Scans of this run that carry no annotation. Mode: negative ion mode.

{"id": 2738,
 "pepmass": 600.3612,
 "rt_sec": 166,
 "ms2": [[59.0129, 31], [257.2282, 39], [301.2167, 1000], [526.2945, 732]]}

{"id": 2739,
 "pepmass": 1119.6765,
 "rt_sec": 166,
 "ms2": [[257.2237, 31], [301.2191, 445], [526.2881, 675], [527.2944, 37], [528.3049, 189], [576.2869, 682], [577.2893, 106], [578.2960, 1000], [1069.6176, 38]]}

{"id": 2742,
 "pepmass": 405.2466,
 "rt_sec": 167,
 "ms2": [[111.0817, 140], [127.0716, 93], [151.1091, 93], [155.0769, 186], [169.0859, 93], [187.1009, 93], [331.1929, 93], [351.2150, 93], [367.2054, 233], [369.2251, 1000]]}

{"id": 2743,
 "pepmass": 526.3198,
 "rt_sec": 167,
 "ms2": [[242.0799, 40], [257.2260, 108], [301.2167, 1000]]}

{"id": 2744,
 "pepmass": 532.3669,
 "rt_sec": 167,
 "ms2": [[255.2352, 31], [301.2143, 75], [335.2949, 1000]]}

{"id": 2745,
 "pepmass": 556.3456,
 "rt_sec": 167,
 "ms2": [[281.2473, 1000], [506.3252, 812]]}

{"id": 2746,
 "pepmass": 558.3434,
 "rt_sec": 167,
 "ms2": [[281.2473, 1000], [282.2521, 32], [283.2517, 50], [506.3252, 856], [508.3257, 61]]}

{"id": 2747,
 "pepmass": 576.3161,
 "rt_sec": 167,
 "ms2": [[257.2282, 44], [301.2167, 1000], [526.2913, 713]]}

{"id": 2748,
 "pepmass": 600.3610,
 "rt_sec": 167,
 "ms2": [[257.2260, 40], [301.2167, 1000], [526.2913, 762]]}

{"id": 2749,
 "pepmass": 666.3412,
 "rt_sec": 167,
 "ms2": [[122.9737, 65], [124.9923, 344], [257.2237, 60], [301.2167, 1000], [526.2977, 941]]}

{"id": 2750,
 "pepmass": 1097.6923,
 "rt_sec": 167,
 "ms2": [[506.3221, 185], [526.2913, 277], [556.3161, 927], [576.2836, 1000], [1047.6431, 59]]}

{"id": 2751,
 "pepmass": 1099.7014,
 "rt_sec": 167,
 "ms2": [[506.3221, 328], [526.2913, 314], [528.2985, 103], [556.3094, 536], [557.3209, 130], [558.3066, 491], [576.2836, 423], [577.2859, 212], [578.2892, 1000], [1097.6556, 72]]}

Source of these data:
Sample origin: Haliotis discus hannai
Mass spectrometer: ABI Sciex 5600 TripleTOF
Material: hepatopancreas
Treatment: 31 °C acute heat for 3 hours
Acclimation: 30 °C for 62 days
Method: negative ion mode, HILIC
Run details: heat exposure: group H exposure to 31°C for 3hours; chromatography: HILIC; Acquity UPLC BEH Amide (100 x 2.1mm, 1.7µm)
Dataset: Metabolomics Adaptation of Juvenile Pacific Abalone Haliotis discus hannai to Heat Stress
